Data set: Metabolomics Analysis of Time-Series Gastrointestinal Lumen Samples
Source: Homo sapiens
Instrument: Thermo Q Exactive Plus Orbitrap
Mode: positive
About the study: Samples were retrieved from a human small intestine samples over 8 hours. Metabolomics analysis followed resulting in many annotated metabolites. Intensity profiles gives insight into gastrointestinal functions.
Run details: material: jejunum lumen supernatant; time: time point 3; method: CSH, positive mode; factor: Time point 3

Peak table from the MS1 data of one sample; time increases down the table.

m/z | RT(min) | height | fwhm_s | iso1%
198.1962 | 0.81 | 1.2e5 | 21 | -
196.2197 | 0.81 | 1.0e5 | 18 | -
135.1020 | 0.83 | 5.2e5 | 4 | -
288.9231 | 0.83 | 4.3e5 | 17 | -
412.3072 | 0.85 | 3.5e5 | 4 | -
214.1452 | 0.85 | 3.3e5 | 2 | -
187.0582 | 0.85 | 1.6e5 | 35 | -
597.2729 | 0.85 | 1.5e5 | 6 | -
196.1619 | 0.85 | 1.4e5 | 12 | -
332.2806 | 0.85 | 1.1e5 | 4 | -
350.8939 | 0.85 | 1.0e5 | 14 | -
135.1020 | 0.86 | 5.2e5 | 5 | -
360.3124 | 0.86 | 1.5e5 | 4 | -
376.3072 | 0.87 | 1.3e5 | 4 | -
416.3173 | 0.88 | 7.2e5 | 3 | 33
214.1505 | 0.88 | 3.3e5 | 4 | -
434.3280 | 0.89 | 5.3e5 | 4 | 28
131.1628 | 0.89 | 1.7e5 | 29 | -
438.3229 | 0.89 | 1.0e5 | 4 | -
214.1163 | 0.89 | 1.1e5 | 4 | -
298.2751 | 0.90 | 3.1e5 | 5 | 23
142.0043 | 0.90 | 2.6e5 | 20 | -
214.0713 | 0.90 | 1.7e5 | 21 | -
196.1598 | 0.90 | 1.3e5 | 17 | -
372.1373 | 0.90 | 1.1e5 | 3 | -
214.0329 | 0.91 | 4.9e5 | 6 | -
214.0747 | 0.91 | 3.5e5 | 36 | -
198.1774 | 0.92 | 2.5e5 | 26 | -
135.5789 | 0.92 | 1.5e5 | 5 | -
632.2955 | 0.92 | 1.2e5 | 4 | -
327.0792 | 0.92 | 1.1e5 | 4 | -
141.1391 | 0.92 | 1.1e5 | 23 | -
490.2923 | 0.93 | 6.0e5 | 5 | 33
492.3105 | 0.93 | 3.3e5 | 8 | -
1176.6074 | 0.93 | 1.9e5 | 2 | 82
198.1967 | 0.93 | 1.2e5 | 6 | -
396.3121 | 0.94 | 2.5e5 | 6 | 27
421.2922 | 0.94 | 1.1e5 | 3 | -
316.2317 | 0.95 | 3.9e5 | 4 | 16
480.3103 | 0.95 | 3.0e5 | 5 | 35
1102.5907 | 0.95 | 2.9e5 | 2 | 53
414.3226 | 0.95 | 1.7e5 | 4 | 33
599.2887 | 0.95 | 1.4e5 | 6 | -
356.2808 | 0.95 | 1.1e5 | 3 | -
1152.6064 | 0.95 | 3.6e5 | 4 | 71
300.2908 | 0.95 | 2.0e5 | 5 | -
129.5789 | 0.95 | 1.8e5 | 6 | -
372.2756 | 0.95 | 1.2e5 | 4 | -
609.2728 | 0.95 | 1.2e5 | 3 | -
122.0968 | 0.97 | 1.3e5 | 10 | -
328.2494 | 0.97 | 1.2e5 | 4 | -
307.1558 | 0.98 | 6.2e5 | 4 | 32
506.3263 | 0.98 | 1.8e5 | 5 | -
521.3346 | 0.98 | 1.7e5 | 5 | -
219.1961 | 0.98 | 1.6e5 | 4 | -
129.5820 | 0.98 | 1.2e5 | 5 | -
135.1020 | 0.99 | 5.3e5 | 5 | -
125.9866 | 0.99 | 2.2e5 | 15 | -
214.0678 | 0.99 | 1.3e5 | 12 | -
146.9809 | 1.01 | 1.7e5 | 7 | -
371.1640 | 1.02 | 1.5e5 | 6 | -
200.2016 | 1.02 | 1.1e5 | 4 | -
1128.6056 | 1.03 | 3.3e5 | 3 | 63
384.3122 | 1.03 | 1.4e5 | 5 | 21
123.5789 | 1.04 | 5.5e5 | 6 | -
214.0346 | 1.04 | 4.2e5 | 5 | 10
123.5818 | 1.04 | 3.7e5 | 6 | -
584.2959 | 1.04 | 3.4e5 | 5 | 14
532.2822 | 1.04 | 2.7e5 | 3 | -
578.2790 | 1.04 | 2.0e5 | 3 | -
123.8298 | 1.04 | 1.5e5 | 5 | -
446.3279 | 1.04 | 1.4e5 | 3 | -
574.2670 | 1.04 | 1.4e5 | 3 | -
485.3504 | 1.04 | 1.2e5 | 3 | -
315.1968 | 1.04 | 1.1e5 | 2 | -
1009.6273 | 1.05 | 2.0e5 | 2 | 51
213.2283 | 1.05 | 1.0e5 | 5 | -
214.9577 | 1.05 | 1.0e5 | 6 | -
142.0043 | 1.05 | 2.8e5 | 13 | -
386.3274 | 1.05 | 2.3e5 | 5 | -
372.3119 | 1.06 | 6.6e5 | 5 | 29
497.3347 | 1.06 | 3.4e5 | 5 | -
329.3174 | 1.06 | 1.8e5 | 4 | -
358.2963 | 1.07 | 2.4e5 | 4 | -
369.3489 | 1.07 | 1.5e5 | 2 | -
163.0758 | 1.07 | 1.4e5 | 4 | -
267.1728 | 1.08 | 2.5e5 | 3 | -
1059.6432 | 1.08 | 2.3e5 | 3 | -
672.2813 | 1.08 | 1.6e5 | 4 | -
388.2133 | 1.08 | 1.6e5 | 3 | -
678.3002 | 1.08 | 1.4e5 | 3 | -
491.3264 | 1.08 | 1.4e5 | 3 | -
1035.6417 | 1.09 | 6.0e5 | 4 | 61
130.3335 | 1.09 | 5.9e5 | 3 | -
604.2937 | 1.09 | 4.6e5 | 3 | 19
521.2989 | 1.09 | 4.6e5 | 3 | -
461.3499 | 1.09 | 4.3e5 | 4 | 29
130.3367 | 1.09 | 3.9e5 | 4 | -
521.3906 | 1.09 | 3.6e5 | 3 | -
1088.6790 | 1.09 | 3.4e5 | 2 | -
538.3515 | 1.09 | 3.1e5 | 3 | -
422.3280 | 1.09 | 3.0e5 | 3 | -
600.2873 | 1.09 | 2.9e5 | 3 | -
1013.6592 | 1.09 | 2.7e5 | 3 | 57
801.9907 | 1.09 | 2.5e5 | 2 | 111
564.3790 | 1.09 | 2.4e5 | 3 | -
825.9905 | 1.09 | 2.3e5 | 2 | -
523.6343 | 1.09 | 2.2e5 | 2 | -
813.9899 | 1.09 | 2.1e5 | 2 | -
502.3341 | 1.09 | 1.9e5 | 3 | -
1083.6419 | 1.09 | 1.7e5 | 3 | -
135.5785 | 1.09 | 1.6e5 | 3 | -
578.3964 | 1.09 | 1.3e5 | 3 | -
610.3117 | 1.10 | 7.0e5 | 4 | 34
558.2969 | 1.10 | 5.8e5 | 4 | -
520.1175 | 1.10 | 5.2e5 | 3 | -
142.0826 | 1.10 | 4.6e5 | 4 | -
214.1454 | 1.10 | 4.3e5 | 3 | -
520.5542 | 1.10 | 4.2e5 | 3 | 22
142.0862 | 1.10 | 2.8e5 | 4 | -
542.8261 | 1.10 | 2.0e5 | 2 | -
142.3337 | 1.10 | 1.8e5 | 4 | -
539.3149 | 1.10 | 1.7e5 | 3 | -
364.2706 | 1.12 | 7.1e5 | 3 | 17
135.1020 | 1.12 | 6.0e5 | 25 | -
347.2441 | 1.12 | 5.1e5 | 3 | -
658.3111 | 1.12 | 1.9e5 | 2 | -
369.2260 | 1.12 | 1.7e5 | 2 | -
376.2260 | 1.12 | 3.8e5 | 3 | -
633.2706 | 1.13 | 4.5e5 | 3 | 44
331.1679 | 1.13 | 4.5e5 | 3 | -
1133.6583 | 1.13 | 3.4e5 | 4 | 61
436.3434 | 1.13 | 1.3e5 | 2 | -
220.9351 | 1.13 | 1.2e5 | 2 | -
358.2023 | 1.14 | 5.9e5 | 3 | 15
313.1444 | 1.14 | 4.9e5 | 3 | -
149.0238 | 1.14 | 4.1e5 | 3 | -
526.2944 | 1.14 | 2.8e5 | 3 | -
624.2824 | 1.14 | 1.7e5 | 2 | -
634.3117 | 1.15 | 7.0e5 | 3 | -
582.2977 | 1.15 | 7.0e5 | 3 | 36
1047.6433 | 1.15 | 4.9e5 | 2 | -
628.2941 | 1.15 | 3.5e5 | 2 | -
588.3794 | 1.15 | 2.4e5 | 2 | -
136.3368 | 1.15 | 7.0e5 | 3 | -
825.9914 | 1.15 | 5.1e5 | 2 | 99
1025.6588 | 1.15 | 4.7e5 | 2 | -
1023.6429 | 1.15 | 2.2e5 | 3 | -
120.5791 | 1.15 | 1.8e5 | 3 | -
136.5844 | 1.15 | 1.7e5 | 2 | -
120.5815 | 1.15 | 1.6e5 | 3 | -
198.1914 | 1.15 | 1.3e5 | 2 | -
214.1487 | 1.16 | 5.2e5 | 9 | -
551.3153 | 1.16 | 5.1e5 | 4 | -
544.0957 | 1.16 | 4.1e5 | 3 | -
540.8522 | 1.16 | 3.3e5 | 2 | -
214.0713 | 1.16 | 1.6e5 | 9 | -
1086.1591 | 1.17 | 4.6e5 | 2 | -
1001.6601 | 1.17 | 3.4e5 | 4 | -
133.0348 | 1.17 | 1.7e5 | 2 | -
133.0321 | 1.17 | 1.7e5 | 3 | -
1073.6593 | 1.18 | 6.2e5 | 4 | 97
1604.9897 | 1.18 | 6.1e5 | 2 | 65
1071.1521 | 1.18 | 4.2e5 | 2 | -
1333.8275 | 1.18 | 6.3e5 | 1 | -
502.3302 | 1.18 | 5.7e5 | 5 | 44
502.2939 | 1.18 | 5.7e5 | 3 | -
523.6345 | 1.18 | 4.4e5 | 4 | -
1058.6511 | 1.19 | 6.6e5 | 3 | 79
130.5843 | 1.19 | 3.6e5 | 3 | -
550.8070 | 1.19 | 3.5e5 | 4 | -
158.0309 | 1.19 | 1.8e5 | 4 | -
441.3224 | 1.20 | 7.9e5 | 4 | -
623.4426 | 1.20 | 7.7e5 | 3 | -
397.2960 | 1.20 | 7.3e5 | 4 | -
1580.9892 | 1.20 | 7.1e5 | 3 | 104
634.4549 | 1.20 | 5.3e5 | 3 | -
604.2940 | 1.20 | 4.9e5 | 4 | -
517.0794 | 1.20 | 4.7e5 | 4 | -
466.2943 | 1.20 | 4.5e5 | 4 | -
1334.3285 | 1.20 | 4.2e5 | 2 | -
1067.1374 | 1.20 | 4.1e5 | 2 | -
130.5871 | 1.20 | 2.9e5 | 3 | -
135.5785 | 1.20 | 2.1e5 | 4 | -
135.5813 | 1.20 | 1.4e5 | 4 | -
564.3787 | 1.20 | 4.4e5 | 4 | -
214.1446 | 1.20 | 3.9e5 | 10 | -
304.1819 | 1.21 | 5.3e5 | 7 | -
214.0345 | 1.21 | 5.2e5 | 9 | -
550.3060 | 1.21 | 4.1e5 | 3 | -
279.1601 | 1.22 | 5.7e5 | 3 | -
600.2840 | 1.22 | 2.5e5 | 2 | -
478.2951 | 1.22 | 2.1e5 | 2 | -
578.3959 | 1.22 | 2.1e5 | 1 | -
486.3811 | 1.23 | 3.7e5 | 4 | -
530.4068 | 1.23 | 2.1e5 | 3 | -
399.2524 | 1.23 | 2.0e5 | 3 | -
678.2998 | 1.23 | 1.8e5 | 3 | -
442.3543 | 1.24 | 4.2e5 | 5 | 30
414.3228 | 1.24 | 3.1e5 | 3 | -
335.2593 | 1.24 | 1.9e5 | 3 | -
532.3425 | 1.24 | 1.2e5 | 3 | -
607.3023 | 1.24 | 1.2e5 | 2 | -
324.2182 | 1.24 | 4.7e5 | 3 | -
300.1457 | 1.24 | 2.7e5 | 12 | -
463.3044 | 1.24 | 2.4e5 | 3 | 21
301.1423 | 1.24 | 1.5e5 | 2 | -
286.2753 | 1.24 | 1.5e5 | 5 | -
507.3316 | 1.24 | 1.2e5 | 3 | -
472.3441 | 1.25 | 4.1e5 | 4 | 30
288.9231 | 1.25 | 2.8e5 | 4 | -
198.1775 | 1.25 | 2.5e5 | 6 | -
419.2786 | 1.25 | 2.5e5 | 3 | -
296.2596 | 1.25 | 1.2e5 | 4 | -
269.2098 | 1.26 | 2.3e5 | 2 | -
151.0971 | 1.26 | 1.9e5 | 6 | -
125.1077 | 1.26 | 1.6e5 | 4 | -
236.1685 | 1.26 | 1.6e5 | 12 | -
242.1216 | 1.26 | 1.4e5 | 6 | -
436.3437 | 1.26 | 1.2e5 | 6 | -
278.8944 | 1.26 | 1.2e5 | 2 | -
141.1391 | 1.26 | 1.1e5 | 8 | -
122.0968 | 1.26 | 1.0e5 | 3 | -
292.2857 | 1.27 | 6.6e5 | 3 | -
264.2544 | 1.27 | 4.7e5 | 3 | 20
592.3397 | 1.27 | 3.5e5 | 4 | 34
308.2807 | 1.27 | 3.5e5 | 3 | -
291.2540 | 1.27 | 3.3e5 | 3 | -
336.3121 | 1.27 | 1.4e5 | 2 | -
226.9522 | 1.27 | 1.1e5 | 3 | -
214.0301 | 1.28 | 3.4e5 | 7 | -
413.3502 | 1.28 | 2.4e5 | 3 | -
350.2554 | 1.28 | 1.7e5 | 12 | -
517.3324 | 1.28 | 1.2e5 | 2 | -
392.2893 | 1.28 | 1.2e5 | 5 | -
167.0134 | 1.28 | 9.9e4 | 3 | -
488.2764 | 1.28 | 1.9e5 | 4 | -
136.5868 | 1.28 | 1.2e5 | 3 | -
530.3237 | 1.29 | 5.1e5 | 3 | 31
609.2729 | 1.29 | 2.3e5 | 3 | -
554.3955 | 1.29 | 2.2e5 | 3 | -
222.1133 | 1.29 | 1.3e5 | 2 | -
332.3324 | 1.29 | 1.2e5 | 3 | -
1037.6582 | 1.30 | 6.2e5 | 3 | 64
580.2937 | 1.30 | 5.6e5 | 4 | -
496.1283 | 1.30 | 5.2e5 | 3 | -
1063.6738 | 1.30 | 4.5e5 | 2 | 52
535.3010 | 1.30 | 2.3e5 | 4 | -
1128.6055 | 1.30 | 2.2e5 | 3 | -
1025.6581 | 1.30 | 1.9e5 | 3 | 42
654.2993 | 1.30 | 1.9e5 | 5 | -
796.9759 | 1.30 | 1.7e5 | 2 | 54
124.3336 | 1.30 | 7.4e5 | 3 | -
496.5525 | 1.30 | 5.4e5 | 4 | 39
124.3365 | 1.30 | 5.0e5 | 3 | -
478.3315 | 1.30 | 4.7e5 | 3 | -
515.3141 | 1.30 | 4.5e5 | 3 | 52
214.0747 | 1.30 | 3.4e5 | 13 | -
540.3795 | 1.30 | 2.7e5 | 3 | -
576.2824 | 1.30 | 2.5e5 | 5 | -
125.0002 | 1.30 | 2.3e5 | 3 | -
610.2792 | 1.30 | 2.1e5 | 3 | -
549.3092 | 1.30 | 2.1e5 | 2 | 33
763.4849 | 1.30 | 1.9e5 | 2 | -
129.5784 | 1.30 | 1.8e5 | 3 | -
304.1761 | 1.30 | 1.6e5 | 3 | -
124.5844 | 1.30 | 1.1e5 | 4 | -
777.9919 | 1.30 | 1.1e5 | 3 | -
197.1682 | 1.30 | 1.1e5 | 10 | -
800.4873 | 1.30 | 1.0e5 | 2 | -
1081.6472 | 1.31 | 2.9e5 | 3 | 28
1014.1592 | 1.31 | 2.8e5 | 2 | -
799.9862 | 1.31 | 2.1e5 | 2 | -
499.4068 | 1.31 | 2.1e5 | 3 | -
493.3040 | 1.31 | 2.0e5 | 4 | -
159.0273 | 1.31 | 1.1e5 | 11 | -
534.2977 | 1.32 | 7.6e5 | 4 | -
518.8245 | 1.32 | 4.3e5 | 3 | -
187.0622 | 1.32 | 2.3e5 | 6 | -
648.2818 | 1.32 | 2.2e5 | 5 | -
282.2803 | 1.33 | 2.4e5 | 2 | -
166.0980 | 1.33 | 1.5e5 | 6 | -
448.3437 | 1.33 | 1.4e5 | 2 | -
300.2908 | 1.34 | 3.1e5 | 3 | -
343.3334 | 1.34 | 1.8e5 | 5 | -
312.2545 | 1.34 | 7.7e5 | 5 | 24
532.3862 | 1.34 | 7.2e5 | 3 | 35
340.2859 | 1.34 | 6.7e5 | 3 | 18
454.2944 | 1.34 | 6.0e5 | 3 | 26
198.1774 | 1.34 | 2.4e5 | 5 | -
716.2694 | 1.34 | 1.4e5 | 7 | -
183.1023 | 1.34 | 1.3e5 | 2 | -
581.2982 | 1.34 | 1.1e5 | 5 | -
298.2752 | 1.34 | 1.1e5 | 4 | -
199.1818 | 1.34 | 1.0e5 | 5 | -
361.2361 | 1.35 | 4.9e5 | 3 | 21
317.2098 | 1.35 | 4.8e5 | 3 | 11
227.1284 | 1.35 | 4.2e5 | 3 | -
405.2627 | 1.35 | 4.2e5 | 3 | 25
426.3602 | 1.35 | 2.3e5 | 3 | -
396.3121 | 1.35 | 1.9e5 | 5 | -
339.2542 | 1.35 | 1.9e5 | 3 | -
280.2646 | 1.35 | 1.6e5 | 5 | -
271.1551 | 1.35 | 1.3e5 | 3 | -
412.3439 | 1.35 | 1.2e5 | 4 | -
121.0652 | 1.35 | 1.1e5 | 2 | -
449.2889 | 1.35 | 1.1e5 | 2 | -
484.4017 | 1.35 | 1.0e5 | 2 | -
472.3650 | 1.36 | 6.8e5 | 3 | 29
470.3855 | 1.36 | 2.5e5 | 3 | -
212.0750 | 1.36 | 2.0e5 | 11 | -
440.3753 | 1.36 | 1.3e5 | 3 | -
516.3914 | 1.36 | 1.2e5 | 4 | -
397.3074 | 1.36 | 1.0e5 | 2 | -
288.9230 | 1.37 | 3.0e5 | 5 | -
214.1097 | 1.37 | 1.6e5 | 4 | -
146.9808 | 1.37 | 1.5e5 | 4 | -
399.3599 | 1.37 | 1.5e5 | 3 | -
213.2291 | 1.37 | 1.2e5 | 2 | -
460.2711 | 1.37 | 1.2e5 | 11 | -
131.1628 | 1.37 | 2.0e5 | 5 | -
188.0552 | 1.37 | 1.6e5 | 5 | -
138.1282 | 1.37 | 1.1e5 | 11 | -
195.1581 | 1.38 | 2.6e5 | 12 | -
226.9521 | 1.38 | 1.4e5 | 3 | -
180.1025 | 1.38 | 1.2e5 | 3 | -
626.2987 | 1.38 | 1.1e5 | 2 | -
356.9106 | 1.38 | 1.0e5 | 3 | -
636.3269 | 1.39 | 3.4e5 | 3 | -
220.9351 | 1.39 | 2.1e5 | 4 | -
630.3106 | 1.39 | 1.8e5 | 3 | -
200.0746 | 1.39 | 1.6e5 | 10 | -
214.0679 | 1.39 | 1.2e5 | 3 | -
136.5867 | 1.40 | 4.6e5 | 4 | -
584.3129 | 1.40 | 3.0e5 | 3 | 24
136.5900 | 1.40 | 3.0e5 | 4 | -
136.8376 | 1.40 | 1.5e5 | 3 | -
546.1238 | 1.40 | 1.5e5 | 3 | -
136.8408 | 1.40 | 1.0e5 | 3 | -
178.1233 | 1.40 | 1.2e5 | 7 | -
534.2977 | 1.41 | 7.5e5 | 2 | -
1020.1385 | 1.42 | 6.2e5 | 4 | -
580.2939 | 1.42 | 5.5e5 | 7 | -
1509.4928 | 1.42 | 5.7e5 | 4 | -
439.3663 | 1.43 | 3.6e5 | 3 | -
493.3226 | 1.43 | 3.1e5 | 3 | -
1018.6373 | 1.44 | 7.1e5 | 4 | 90
124.5870 | 1.44 | 5.7e5 | 3 | -
1015.1633 | 1.45 | 4.5e5 | 4 | -
247.9219 | 1.45 | 4.3e5 | 3 | -
1020.6378 | 1.45 | 3.5e5 | 3 | -
1274.8336 | 1.46 | 6.8e5 | 3 | -
518.3039 | 1.46 | 3.1e5 | 5 | -
949.6298 | 1.47 | 6.2e5 | 2 | -
1026.6649 | 1.47 | 5.9e5 | 3 | 144
766.9930 | 1.47 | 4.8e5 | 1 | -
778.9981 | 1.49 | 6.9e5 | 4 | 82
129.5785 | 1.49 | 1.6e5 | 3 | -
586.3116 | 1.50 | 7.9e5 | 4 | 32
540.3793 | 1.50 | 2.7e5 | 2 | -
654.2988 | 1.50 | 1.7e5 | 3 | -
413.3102 | 1.50 | 9.9e4 | 2 | -
480.3099 | 1.50 | 2.3e5 | 2 | -
195.1580 | 1.50 | 2.2e5 | 9 | -
125.9867 | 1.50 | 2.0e5 | 4 | -
596.3736 | 1.50 | 1.5e5 | 1 | -
214.0354 | 1.51 | 5.0e5 | 10 | -
194.1182 | 1.51 | 3.6e5 | 8 | -
572.3735 | 1.51 | 2.2e5 | 2 | -
576.2820 | 1.51 | 1.9e5 | 4 | -
149.0238 | 1.51 | 1.6e5 | 6 | -
200.0745 | 1.51 | 1.6e5 | 4 | -
159.0272 | 1.51 | 1.0e5 | 4 | -
170.0969 | 1.52 | 2.6e5 | 10 | -
350.2556 | 1.52 | 1.4e5 | 5 | -
648.2820 | 1.52 | 1.2e5 | 2 | -
258.0987 | 1.52 | 1.2e5 | 4 | -
214.0809 | 1.53 | 6.7e5 | 7 | -
300.1456 | 1.53 | 3.0e5 | 7 | -
146.9808 | 1.53 | 1.4e5 | 5 | -
296.2595 | 1.53 | 1.2e5 | 4 | -
197.1682 | 1.53 | 1.2e5 | 3 | -
180.1026 | 1.53 | 1.1e5 | 4 | -
436.3437 | 1.53 | 1.1e5 | 3 | -
183.1944 | 1.53 | 1.0e5 | 2 | -
144.9827 | 1.54 | 3.0e5 | 4 | -
159.0116 | 1.54 | 2.7e5 | 8 | -
288.9231 | 1.54 | 2.5e5 | 4 | -
142.9968 | 1.54 | 2.2e5 | 5 | -
220.9352 | 1.54 | 2.0e5 | 3 | -
188.0551 | 1.54 | 1.3e5 | 4 | -
392.2887 | 1.54 | 1.2e5 | 5 | -
226.9521 | 1.54 | 1.2e5 | 3 | -
391.2259 | 1.54 | 1.1e5 | 2 | -
196.2198 | 1.54 | 1.1e5 | 3 | -
274.2751 | 1.54 | 3.8e5 | 6 | -
568.3397 | 1.54 | 3.2e5 | 5 | -
548.3639 | 1.54 | 2.2e5 | 4 | -
444.3338 | 1.54 | 1.8e5 | 3 | -
236.1684 | 1.54 | 1.7e5 | 3 | -
